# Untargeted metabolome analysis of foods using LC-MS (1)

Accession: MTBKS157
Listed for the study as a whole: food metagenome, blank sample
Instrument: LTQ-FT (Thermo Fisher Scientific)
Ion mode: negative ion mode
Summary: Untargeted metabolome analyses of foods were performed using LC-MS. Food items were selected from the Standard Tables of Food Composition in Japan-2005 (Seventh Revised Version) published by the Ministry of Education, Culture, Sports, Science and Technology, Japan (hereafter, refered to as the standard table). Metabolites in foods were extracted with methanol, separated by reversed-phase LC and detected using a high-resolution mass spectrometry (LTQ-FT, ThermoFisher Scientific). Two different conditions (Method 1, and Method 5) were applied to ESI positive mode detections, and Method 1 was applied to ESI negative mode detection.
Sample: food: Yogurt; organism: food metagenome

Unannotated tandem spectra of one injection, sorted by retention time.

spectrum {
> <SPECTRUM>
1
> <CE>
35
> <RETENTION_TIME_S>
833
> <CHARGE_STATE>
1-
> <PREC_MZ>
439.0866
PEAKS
130.8833 ... 7
142.8636 ... 9
160.9262 ... 74
178.0165 ... 7
179.0337 ... 50
259.2545 ... 32
277.1703 ... 17
287.1036 ... 10
317.0457 ... 10
334.0410 ... 12
350.1628 ... 14
351.0568 ... 6
377.6874 ... 9
379.0854 ... 29
391.7995 ... 36
393.0205 ... 14
403.2844 ... 14
421.1391 ... 100
}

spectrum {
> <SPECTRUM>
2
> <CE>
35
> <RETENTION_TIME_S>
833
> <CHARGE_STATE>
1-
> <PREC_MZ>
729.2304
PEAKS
297.3232 ... 26
343.1003 ... 14
387.0952 ... 83
397.3591 ... 26
512.5394 ... 32
548.9853 ... 13
557.1821 ... 30
563.1298 ... 14
567.1958 ... 21
574.5453 ... 38
579.9907 ... 19
630.3519 ... 26
639.2776 ... 26
652.4484 ... 14
680.6481 ... 27
683.1315 ... 17
685.4549 ... 53
711.2985 ... 100
}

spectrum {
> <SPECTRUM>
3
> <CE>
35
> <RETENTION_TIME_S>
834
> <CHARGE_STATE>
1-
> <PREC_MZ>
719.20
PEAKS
273.3014 ... 12
303.1791 ... 11
358.9420 ... 15
377.2400 ... 100
496.0226 ... 18
526.9910 ... 19
539.0756 ... 17
566.6473 ... 8
598.6354 ... 13
620.0391 ... 12
620.9341 ... 18
629.1407 ... 12
632.4319 ... 10
637.0574 ... 10
656.4581 ... 17
659.1825 ... 21
682.9778 ... 15
701.2556 ... 31
}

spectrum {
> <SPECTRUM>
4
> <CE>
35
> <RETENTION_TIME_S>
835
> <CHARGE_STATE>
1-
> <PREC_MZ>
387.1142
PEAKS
161.0378 ... 67
178.9445 ... 14
340.9311 ... 100
369.3247 ... 5
}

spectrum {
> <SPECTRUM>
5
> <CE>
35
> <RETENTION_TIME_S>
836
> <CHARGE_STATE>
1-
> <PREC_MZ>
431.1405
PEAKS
160.9427 ... 100
178.9141 ... 30
340.9757 ... 31
}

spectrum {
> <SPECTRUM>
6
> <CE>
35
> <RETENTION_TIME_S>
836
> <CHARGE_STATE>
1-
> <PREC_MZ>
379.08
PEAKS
142.9678 ... 9
160.9267 ... 100
162.0948 ... 14
162.8446 ... 3
178.9817 ... 35
179.9546 ... 5
251.1737 ... 4
262.1093 ... 4
263.1442 ... 5
280.9642 ... 4
341.0812 ... 9
}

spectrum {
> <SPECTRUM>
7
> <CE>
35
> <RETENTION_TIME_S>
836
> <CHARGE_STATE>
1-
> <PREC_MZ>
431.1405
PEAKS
160.9319 ... 100
162.0856 ... 8
178.9485 ... 26
262.7768 ... 7
280.9245 ... 6
340.9812 ... 41
342.0460 ... 5
371.0602 ... 3
372.1052 ... 4
385.2345 ... 3
}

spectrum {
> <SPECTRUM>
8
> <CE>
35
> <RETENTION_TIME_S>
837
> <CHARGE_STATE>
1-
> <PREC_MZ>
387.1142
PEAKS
161.0296 ... 24
162.1288 ... 45
178.9874 ... 13
180.2045 ... 3
223.1758 ... 9
224.2023 ... 4
241.1162 ... 4
258.0322 ... 8
268.0602 ... 4
323.2473 ... 4
341.0079 ... 29
341.9574 ... 100
351.1751 ... 13
369.2782 ... 58
370.1748 ... 23
}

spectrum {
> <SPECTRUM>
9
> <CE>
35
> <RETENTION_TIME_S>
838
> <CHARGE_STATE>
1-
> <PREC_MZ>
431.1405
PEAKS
142.8329 ... 5
161.0430 ... 100
178.9875 ... 25
262.8846 ... 7
280.8347 ... 3
341.0208 ... 28
}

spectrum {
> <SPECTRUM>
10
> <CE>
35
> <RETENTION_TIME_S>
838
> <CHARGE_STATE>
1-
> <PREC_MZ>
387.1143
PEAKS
160.9378 ... 84
179.0699 ... 12
340.9661 ... 100
369.3400 ... 7
}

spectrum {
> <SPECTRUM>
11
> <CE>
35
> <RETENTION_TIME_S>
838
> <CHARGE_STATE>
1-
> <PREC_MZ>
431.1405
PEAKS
161.0354 ... 100
162.0599 ... 13
178.9946 ... 23
179.9818 ... 6
263.0577 ... 5
322.9987 ... 3
340.9174 ... 38
342.0222 ... 5
372.0745 ... 3
}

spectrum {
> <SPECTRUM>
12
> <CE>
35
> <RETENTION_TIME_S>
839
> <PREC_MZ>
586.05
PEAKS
199.9629 ... 20
261.9007 ... 5
286.0096 ... 3
287.9836 ... 5
303.9861 ... 59
318.0446 ... 4
378.1607 ... 13
385.3488 ... 6
396.0420 ... 30
436.2170 ... 8
466.0611 ... 15
482.1818 ... 16
496.0767 ... 7
524.7495 ... 4
526.0513 ... 99
542.3843 ... 100
550.2841 ... 3
568.1517 ... 13
}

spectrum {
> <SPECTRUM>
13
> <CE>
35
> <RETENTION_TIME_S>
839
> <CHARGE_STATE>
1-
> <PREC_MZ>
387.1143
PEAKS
145.1089 ... 4
160.9724 ... 37
162.0467 ... 32
238.9482 ... 5
241.0614 ... 16
259.9872 ... 7
268.0216 ... 6
281.9114 ... 8
283.0594 ... 6
299.8085 ... 5
341.1092 ... 12
341.9492 ... 100
343.9366 ... 10
358.3766 ... 7
369.2428 ... 42
370.2271 ... 14
370.8517 ... 3
}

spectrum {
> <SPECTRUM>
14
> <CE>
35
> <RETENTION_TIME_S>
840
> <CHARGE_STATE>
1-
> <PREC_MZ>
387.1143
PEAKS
161.0139 ... 74
178.9382 ... 11
340.9596 ... 100
369.2063 ... 13
}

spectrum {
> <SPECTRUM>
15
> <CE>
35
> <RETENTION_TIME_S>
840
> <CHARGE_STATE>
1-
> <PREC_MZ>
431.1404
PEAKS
143.0060 ... 4
160.9272 ... 100
161.9748 ... 11
178.8820 ... 27
180.0609 ... 6
340.9311 ... 39
342.0443 ... 8
372.1553 ... 5
385.2601 ... 5
}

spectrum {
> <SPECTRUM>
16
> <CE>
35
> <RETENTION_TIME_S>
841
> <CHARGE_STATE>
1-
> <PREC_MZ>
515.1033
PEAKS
173.0034 ... 44
288.8912 ... 23
307.0123 ... 5
349.1158 ... 13
369.3634 ... 5
390.9755 ... 3
425.1653 ... 6
426.9384 ... 3
431.1395 ... 13
454.3849 ... 3
468.9720 ... 100
497.1804 ... 3
}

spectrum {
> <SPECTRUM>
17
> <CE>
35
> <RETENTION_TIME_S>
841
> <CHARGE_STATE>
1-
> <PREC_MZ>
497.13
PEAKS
154.9941 ... 100
352.8196 ... 4
363.0193 ... 7
377.1885 ... 5
385.1574 ... 6
393.1465 ... 18
405.2473 ... 3
407.0241 ... 10
409.2029 ... 5
423.2863 ... 5
430.9950 ... 4
435.1776 ... 4
436.8953 ... 5
450.9297 ... 9
453.0986 ... 8
}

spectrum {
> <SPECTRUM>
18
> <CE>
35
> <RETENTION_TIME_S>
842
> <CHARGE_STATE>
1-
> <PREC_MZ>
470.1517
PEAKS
143.1504 ... 7
161.0532 ... 100
179.0755 ... 19
255.9801 ... 3
340.9212 ... 21
344.0413 ... 6
345.1427 ... 6
372.0323 ... 3
381.2015 ... 5
396.1608 ... 5
424.4579 ... 6
431.6619 ... 4
}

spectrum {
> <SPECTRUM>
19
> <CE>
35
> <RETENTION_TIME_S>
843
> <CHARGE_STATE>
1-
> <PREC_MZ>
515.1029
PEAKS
172.8072 ... 51
288.8548 ... 24
307.0099 ... 6
349.1492 ... 16
390.4092 ... 6
408.6736 ... 37
424.9944 ... 10
468.9665 ... 100
}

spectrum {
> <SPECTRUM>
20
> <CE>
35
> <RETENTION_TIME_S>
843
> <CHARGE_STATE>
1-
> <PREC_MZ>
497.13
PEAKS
154.9325 ... 100
257.1548 ... 4
299.0847 ... 5
348.9379 ... 6
385.1748 ... 7
393.0998 ... 10
406.0821 ... 4
407.0067 ... 4
409.8513 ... 4
424.7251 ... 3
432.1187 ... 3
436.9362 ... 12
450.8018 ... 9
452.5441 ... 6
479.2459 ... 9
}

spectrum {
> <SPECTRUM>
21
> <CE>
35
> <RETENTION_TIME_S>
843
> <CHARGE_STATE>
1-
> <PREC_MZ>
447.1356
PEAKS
233.1458 ... 3
245.0933 ... 4
266.1200 ... 3
280.9225 ... 3
299.0066 ... 4
302.9109 ... 3
341.1680 ... 8
343.1027 ... 4
349.1572 ... 10
356.9965 ... 26
387.7604 ... 4
403.3051 ... 4
417.2272 ... 5
428.9906 ... 100
}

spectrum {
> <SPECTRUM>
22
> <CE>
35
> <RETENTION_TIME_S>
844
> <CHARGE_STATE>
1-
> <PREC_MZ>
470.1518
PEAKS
161.0500 ... 100
179.0289 ... 55
205.0045 ... 7
246.9226 ... 3
262.2833 ... 8
263.0517 ... 4
281.0022 ... 15
340.9761 ... 38
394.0376 ... 3
408.1270 ... 9
410.2979 ... 9
411.0938 ... 3
425.8672 ... 4
432.1416 ... 5
}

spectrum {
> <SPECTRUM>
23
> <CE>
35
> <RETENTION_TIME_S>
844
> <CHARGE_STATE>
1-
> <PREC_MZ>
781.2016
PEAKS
318.2814 ... 59
417.1668 ... 26
421.0184 ... 33
428.3344 ... 24
438.3898 ... 34
439.1171 ... 53
463.5236 ... 55
502.5865 ... 56
507.5250 ... 44
508.5106 ... 42
516.2197 ... 37
564.0952 ... 24
634.5129 ... 82
635.1487 ... 30
707.3112 ... 100
721.0811 ... 44
762.3961 ... 50
763.2642 ... 28
}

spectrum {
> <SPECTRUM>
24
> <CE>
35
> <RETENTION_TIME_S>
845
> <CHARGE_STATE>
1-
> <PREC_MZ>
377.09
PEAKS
142.9997 ... 6
160.9439 ... 100
178.9665 ... 41
332.1383 ... 10
340.9599 ... 12
}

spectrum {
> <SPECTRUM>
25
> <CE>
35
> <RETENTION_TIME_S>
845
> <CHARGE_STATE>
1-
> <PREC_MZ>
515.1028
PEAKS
172.9519 ... 37
288.9032 ... 17
306.8311 ... 3
349.0348 ... 11
390.6686 ... 7
408.7808 ... 22
425.0563 ... 6
431.0615 ... 16
468.9329 ... 100
}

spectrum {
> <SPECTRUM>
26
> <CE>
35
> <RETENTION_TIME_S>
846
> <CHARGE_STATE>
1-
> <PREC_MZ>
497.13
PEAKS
154.9773 ... 100
227.2830 ... 5
363.0005 ... 4
385.2356 ... 3
412.8375 ... 3
453.1119 ... 11
479.2000 ... 6
}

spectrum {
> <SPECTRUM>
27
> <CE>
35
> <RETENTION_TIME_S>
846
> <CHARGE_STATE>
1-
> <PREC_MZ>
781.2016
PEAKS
264.0994 ... 49
353.4066 ... 59
361.2869 ... 13
386.3528 ... 64
404.9637 ... 31
421.1375 ... 20
507.3200 ... 22
508.5226 ... 13
514.3552 ... 13
553.8826 ... 41
568.6599 ... 14
624.9568 ... 20
634.2083 ... 36
707.2374 ... 100
742.4326 ... 25
744.5629 ... 94
745.5297 ... 26
762.5618 ... 25
}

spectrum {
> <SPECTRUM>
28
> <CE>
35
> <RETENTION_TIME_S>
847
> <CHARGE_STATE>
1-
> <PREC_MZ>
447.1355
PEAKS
212.0196 ... 4
221.1369 ... 10
311.2930 ... 6
318.7731 ... 5
341.2525 ... 3
342.8570 ... 11
348.9051 ... 9
357.0046 ... 31
359.1817 ... 4
360.1124 ... 8
363.1072 ... 14
385.3472 ... 4
401.1021 ... 4
416.4546 ... 10
429.2600 ... 100
430.0616 ... 6
}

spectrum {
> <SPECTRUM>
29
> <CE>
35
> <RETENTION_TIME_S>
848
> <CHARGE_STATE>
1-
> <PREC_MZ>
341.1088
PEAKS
146.1711 ... 4
154.8229 ... 6
161.0510 ... 4
167.0271 ... 9
169.0479 ... 7
170.9571 ... 7
178.9839 ... 24
185.0367 ... 14
199.1762 ... 9
213.0978 ... 19
237.0296 ... 100
251.0969 ... 10
261.2299 ... 4
279.2578 ... 7
281.1455 ... 11
295.0081 ... 25
297.1846 ... 6
323.2193 ... 9
}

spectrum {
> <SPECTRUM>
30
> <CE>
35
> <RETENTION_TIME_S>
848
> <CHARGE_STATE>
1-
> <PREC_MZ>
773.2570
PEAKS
267.7096 ... 9
368.0101 ... 22
429.9440 ... 14
431.0784 ... 29
473.1614 ... 8
525.9219 ... 22
587.4459 ... 8
653.2685 ... 31
685.4793 ... 18
694.6130 ... 13
709.4214 ... 9
712.7803 ... 15
727.5534 ... 37
728.3798 ... 33
729.5501 ... 15
737.3639 ... 100
754.7773 ... 28
}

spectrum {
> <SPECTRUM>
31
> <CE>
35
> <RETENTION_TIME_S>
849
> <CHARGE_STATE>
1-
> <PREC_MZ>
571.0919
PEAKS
191.0269 ... 16
229.0335 ... 100
391.0256 ... 3
409.1186 ... 18
480.9738 ... 3
492.8774 ... 6
510.4921 ... 4
511.1500 ... 17
524.9618 ... 7
}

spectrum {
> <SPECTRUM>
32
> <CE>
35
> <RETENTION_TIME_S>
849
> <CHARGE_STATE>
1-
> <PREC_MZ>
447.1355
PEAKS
190.0301 ... 6
225.2179 ... 3
229.1248 ... 10
318.8970 ... 8
327.2371 ... 12
341.0093 ... 8
356.9983 ... 30
363.1600 ... 22
372.8076 ... 3
387.2607 ... 4
399.8509 ... 3
401.0685 ... 24
403.0470 ... 13
410.9718 ... 14
419.0867 ... 4
429.1916 ... 100
}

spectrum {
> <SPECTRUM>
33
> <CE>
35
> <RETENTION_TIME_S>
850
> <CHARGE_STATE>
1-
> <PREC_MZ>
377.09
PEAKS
143.0622 ... 4
160.9846 ... 100
179.0263 ... 41
262.9659 ... 7
280.9824 ... 4
303.0300 ... 5
332.3441 ... 15
341.1519 ... 5
}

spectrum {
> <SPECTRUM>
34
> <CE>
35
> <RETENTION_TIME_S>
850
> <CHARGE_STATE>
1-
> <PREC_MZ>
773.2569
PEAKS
331.1634 ... 30
431.1776 ... 33
655.3663 ... 65
658.4510 ... 16
665.0345 ... 72
726.3088 ... 11
728.5245 ... 29
729.5502 ... 100
}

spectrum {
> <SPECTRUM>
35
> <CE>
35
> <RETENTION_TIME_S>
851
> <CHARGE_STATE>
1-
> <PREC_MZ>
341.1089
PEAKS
128.9302 ... 7
154.8560 ... 11
161.0863 ... 28
166.8000 ... 5
168.9235 ... 8
196.8578 ... 5
212.9657 ... 20
228.9400 ... 7
231.1385 ... 8
236.9967 ... 100
251.0695 ... 30
269.0703 ... 22
273.0806 ... 14
279.0456 ... 24
295.1093 ... 11
295.7682 ... 5
297.1526 ... 18
323.1214 ... 39
}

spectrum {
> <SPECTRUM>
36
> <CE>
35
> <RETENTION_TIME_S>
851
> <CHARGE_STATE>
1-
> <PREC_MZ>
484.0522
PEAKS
334.0224 ... 5
394.1367 ... 100
396.1358 ... 33
424.0547 ... 95
440.1413 ... 6
}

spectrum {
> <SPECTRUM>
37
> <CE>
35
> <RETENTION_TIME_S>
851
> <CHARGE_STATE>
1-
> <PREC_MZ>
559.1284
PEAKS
186.0249 ... 4
199.0997 ... 4
217.0242 ... 99
275.1461 ... 9
276.1456 ... 11
348.2261 ... 5
365.9384 ... 5
396.9792 ... 4
398.3009 ... 5
431.2847 ... 5
439.3188 ... 5
454.2395 ... 6
463.1075 ... 4
468.3889 ... 28
469.0798 ... 100
498.1944 ... 33
513.0068 ... 7
540.1454 ... 13
}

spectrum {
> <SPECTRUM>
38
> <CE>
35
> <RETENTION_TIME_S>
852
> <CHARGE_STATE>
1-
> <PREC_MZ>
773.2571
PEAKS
433.0712 ... 14
572.5138 ... 44
577.2846 ... 18
586.9461 ... 36
613.6890 ... 18
655.3773 ... 31
664.9927 ... 32
675.5772 ... 17
683.1829 ... 54
729.2719 ... 100
737.0922 ... 72
}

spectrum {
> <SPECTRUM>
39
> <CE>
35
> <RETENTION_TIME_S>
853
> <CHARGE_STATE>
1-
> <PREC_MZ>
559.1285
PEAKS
198.9379 ... 5
217.1024 ... 100
233.0246 ... 3
233.9716 ... 4
275.0794 ... 9
276.1807 ... 11
299.7977 ... 4
363.2644 ... 4
430.4559 ... 4
439.1170 ... 3
454.0817 ... 10
463.5350 ... 3
469.2194 ... 76
470.9983 ... 4
498.3400 ... 21
512.9167 ... 3
540.2510 ... 4
}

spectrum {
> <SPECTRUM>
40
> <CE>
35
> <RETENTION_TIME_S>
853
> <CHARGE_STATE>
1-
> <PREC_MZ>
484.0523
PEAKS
334.0844 ... 6
376.1469 ... 4
394.0529 ... 100
396.0588 ... 34
424.0899 ... 95
440.1293 ... 3
}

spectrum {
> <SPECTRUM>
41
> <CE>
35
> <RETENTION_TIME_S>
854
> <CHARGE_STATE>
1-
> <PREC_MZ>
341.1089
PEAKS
145.1252 ... 6
185.1609 ... 20
198.1651 ... 7
199.0367 ... 14
204.9603 ... 9
207.1159 ... 7
213.0039 ... 43
221.0518 ... 12
229.0950 ... 5
237.0529 ... 100
245.1409 ... 7
251.1052 ... 10
273.0122 ... 17
279.1105 ... 23
280.8703 ... 24
295.2269 ... 11
297.1600 ... 7
322.9218 ... 37
}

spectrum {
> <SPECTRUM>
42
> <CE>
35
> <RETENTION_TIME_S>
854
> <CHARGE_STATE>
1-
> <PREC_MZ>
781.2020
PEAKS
368.3411 ... 31
386.3519 ... 12
420.7827 ... 100
438.8676 ... 10
507.2036 ... 47
516.2605 ... 45
567.4827 ... 79
568.2295 ... 27
624.9811 ... 11
634.1597 ... 10
635.4112 ... 30
651.7335 ... 11
652.9451 ... 21
681.5543 ... 13
691.0476 ... 60
707.3569 ... 47
720.8101 ... 34
745.1333 ... 31
}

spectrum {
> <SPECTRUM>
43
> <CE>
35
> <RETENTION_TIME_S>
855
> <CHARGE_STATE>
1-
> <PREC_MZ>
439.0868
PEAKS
161.0112 ... 100
167.9081 ... 10
176.8164 ... 6
178.9538 ... 45
259.0418 ... 28
284.2017 ... 7
304.8830 ... 8
310.2134 ... 15
333.1111 ... 15
341.1180 ... 31
347.1702 ... 5
349.2818 ... 26
351.3177 ... 10
379.1773 ... 19
392.1165 ... 9
394.8862 ... 15
420.0141 ... 7
421.1877 ... 87
}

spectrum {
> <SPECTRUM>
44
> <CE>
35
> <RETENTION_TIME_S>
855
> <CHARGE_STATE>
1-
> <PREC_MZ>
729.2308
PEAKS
251.0726 ... 8
325.7335 ... 48
368.1409 ... 9
379.0851 ... 16
385.2255 ... 61
386.2578 ... 100
387.2126 ... 8
476.8290 ... 13
567.1146 ... 12
579.1674 ... 15
598.0019 ... 8
601.0129 ... 14
637.4164 ... 25
639.1526 ... 55
682.7242 ... 12
708.0201 ... 22
709.4798 ... 12
711.1553 ... 51
}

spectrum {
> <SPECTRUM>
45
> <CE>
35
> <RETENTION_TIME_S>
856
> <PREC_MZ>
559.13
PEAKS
198.9225 ... 7
216.0828 ... 4
217.0332 ... 100
232.9625 ... 7
275.0555 ... 9
275.9725 ... 10
318.0016 ... 7
336.2167 ... 4
423.0337 ... 4
454.2039 ... 4
468.1251 ... 29
469.0244 ... 95
470.8976 ... 4
498.2316 ... 14
499.1232 ... 8
511.6899 ... 3
512.9432 ... 6
549.1850 ... 4
}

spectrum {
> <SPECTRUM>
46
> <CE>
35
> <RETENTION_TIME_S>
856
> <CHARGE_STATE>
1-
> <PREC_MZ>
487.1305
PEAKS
145.0041 ... 81
187.9427 ... 6
201.1469 ... 6
253.9570 ... 6
264.0820 ... 6
299.3219 ... 6
367.1196 ... 13
394.8849 ... 37
396.0446 ... 7
397.1532 ... 50
399.0642 ... 36
416.8240 ... 9
427.0926 ... 100
440.1783 ... 7
441.2204 ... 24
443.1375 ... 61
465.9453 ... 7
469.1374 ... 12
}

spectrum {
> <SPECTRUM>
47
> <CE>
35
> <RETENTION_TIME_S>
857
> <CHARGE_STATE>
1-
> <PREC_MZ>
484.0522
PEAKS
334.1367 ... 5
376.1060 ... 4
394.0529 ... 100
396.0040 ... 33
424.0772 ... 96
440.0087 ... 4
}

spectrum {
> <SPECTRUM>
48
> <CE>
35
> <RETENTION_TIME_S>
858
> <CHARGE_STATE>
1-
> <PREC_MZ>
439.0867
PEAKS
161.0024 ... 72
179.0568 ... 39
221.1187 ... 10
245.1955 ... 13
277.0349 ... 10
280.8696 ... 7
311.0797 ... 9
313.0134 ... 7
333.9554 ... 9
335.9124 ... 7
349.1188 ... 19
350.2927 ... 7
377.0425 ... 9
379.1628 ... 43
392.0770 ... 19
394.0637 ... 19
395.1309 ... 16
421.0949 ... 100
}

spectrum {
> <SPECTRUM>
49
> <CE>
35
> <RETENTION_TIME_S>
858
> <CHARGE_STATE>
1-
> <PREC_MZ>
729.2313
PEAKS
324.9171 ... 10
326.0671 ... 21
385.2131 ... 79
386.1569 ... 46
386.9734 ... 100
399.1295 ... 6
463.8968 ... 7
547.3670 ... 7
548.8780 ... 12
578.4811 ... 9
623.3994 ... 12
639.0374 ... 71
645.0301 ... 9
669.0192 ... 8
680.8492 ... 8
682.7251 ... 23
709.1925 ... 17
711.2881 ... 16
}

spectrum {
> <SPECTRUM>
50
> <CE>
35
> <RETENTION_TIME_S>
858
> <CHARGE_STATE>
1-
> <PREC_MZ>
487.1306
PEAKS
144.9034 ... 100
382.9416 ... 6
385.2055 ... 5
394.1989 ... 9
395.3053 ... 7
396.3047 ... 19
396.9622 ... 54
399.0280 ... 14
426.1235 ... 48
427.0934 ... 75
440.9804 ... 21
442.1667 ... 25
443.0605 ... 9
457.4223 ... 5
464.0427 ... 4
469.2211 ... 19
470.6563 ... 8
479.0208 ... 17
}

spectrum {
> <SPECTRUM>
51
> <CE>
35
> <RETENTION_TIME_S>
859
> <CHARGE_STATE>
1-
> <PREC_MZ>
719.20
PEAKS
314.0937 ... 6
322.9258 ... 5
374.2676 ... 9
375.9606 ... 17
377.1424 ... 100
475.0593 ... 7
527.3618 ... 26
569.1523 ... 17
621.1104 ... 11
622.9642 ... 12
628.8762 ... 64
633.3726 ... 25
658.5688 ... 6
672.7620 ... 35
675.1495 ... 37
700.6830 ... 16
}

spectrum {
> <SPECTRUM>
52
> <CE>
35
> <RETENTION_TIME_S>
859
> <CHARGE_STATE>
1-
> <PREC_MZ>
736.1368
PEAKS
334.0766 ... 19
376.2040 ... 5
394.1571 ... 60
454.0807 ... 33
616.1888 ... 27
676.2479 ... 100
}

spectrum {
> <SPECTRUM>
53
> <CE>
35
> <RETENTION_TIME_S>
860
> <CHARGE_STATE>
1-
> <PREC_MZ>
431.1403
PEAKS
142.8881 ... 4
161.0038 ... 100
178.9331 ... 28
262.9055 ... 7
280.7439 ... 6
340.9834 ... 26
}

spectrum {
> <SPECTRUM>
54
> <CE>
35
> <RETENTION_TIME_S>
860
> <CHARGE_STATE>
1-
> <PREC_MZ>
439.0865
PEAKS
161.0356 ... 100
179.0598 ... 27
236.9891 ... 4
290.2876 ... 8
311.0228 ... 14
319.0526 ... 17
337.1255 ... 7
340.9648 ... 14
348.1823 ... 10
349.0162 ... 12
351.0604 ... 10
367.1003 ... 6
379.2851 ... 33
392.1617 ... 6
394.8216 ... 9
403.1177 ... 9
404.0526 ... 5
421.1492 ... 44
}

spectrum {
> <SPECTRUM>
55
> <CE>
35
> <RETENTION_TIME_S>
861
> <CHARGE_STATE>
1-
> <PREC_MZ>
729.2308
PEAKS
238.1436 ... 15
385.3466 ... 47
386.1826 ... 100
387.1234 ... 56
446.6655 ... 12
570.5593 ... 12
578.8841 ... 12
639.0485 ... 61
640.3371 ... 6
668.7272 ... 12
669.5811 ... 4
674.7050 ... 9
680.4991 ... 11
683.0234 ... 7
684.8546 ... 10
693.3294 ... 21
709.5182 ... 9
711.4473 ... 9
}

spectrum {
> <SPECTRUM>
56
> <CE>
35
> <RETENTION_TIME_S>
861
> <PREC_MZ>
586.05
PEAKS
199.9219 ... 5
304.0422 ... 17
378.1703 ... 5
385.3989 ... 4
396.1069 ... 8
482.0854 ... 6
526.0110 ... 33
542.2839 ... 100
568.2642 ... 8
}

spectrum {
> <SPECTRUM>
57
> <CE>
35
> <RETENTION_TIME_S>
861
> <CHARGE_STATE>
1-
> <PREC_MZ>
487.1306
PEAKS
144.9235 ... 73
190.9473 ... 8
322.7709 ... 18
339.2322 ... 14
359.0422 ... 25
365.1724 ... 11
379.0144 ... 19
395.0817 ... 23
397.1515 ... 69
399.1878 ... 37
415.1799 ... 10
419.0942 ... 11
426.8928 ... 100
440.9988 ... 37
442.9634 ... 14
443.8006 ... 13
469.1081 ... 12
477.8145 ... 14
}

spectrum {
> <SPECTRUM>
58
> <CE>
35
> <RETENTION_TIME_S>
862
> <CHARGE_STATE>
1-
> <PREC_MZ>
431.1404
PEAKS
143.0076 ... 4
161.0224 ... 100
178.9863 ... 34
262.9973 ... 4
281.0062 ... 4
341.1357 ... 28
}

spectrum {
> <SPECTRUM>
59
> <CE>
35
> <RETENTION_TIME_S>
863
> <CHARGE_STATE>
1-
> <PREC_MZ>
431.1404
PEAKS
143.0954 ... 3
160.9512 ... 100
162.0110 ... 22
178.9589 ... 25
180.0008 ... 4
262.8005 ... 8
263.8415 ... 5
340.9225 ... 36
341.9740 ... 8
}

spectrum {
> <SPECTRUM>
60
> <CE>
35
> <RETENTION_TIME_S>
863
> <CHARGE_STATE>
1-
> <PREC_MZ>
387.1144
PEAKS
160.9772 ... 68
178.9414 ... 8
229.0270 ... 3
259.0314 ... 28
262.2707 ... 4
295.0315 ... 3
326.7143 ... 4
341.0480 ... 100
342.4055 ... 19
343.2061 ... 11
345.3006 ... 4
365.9516 ... 4
368.9284 ... 7
}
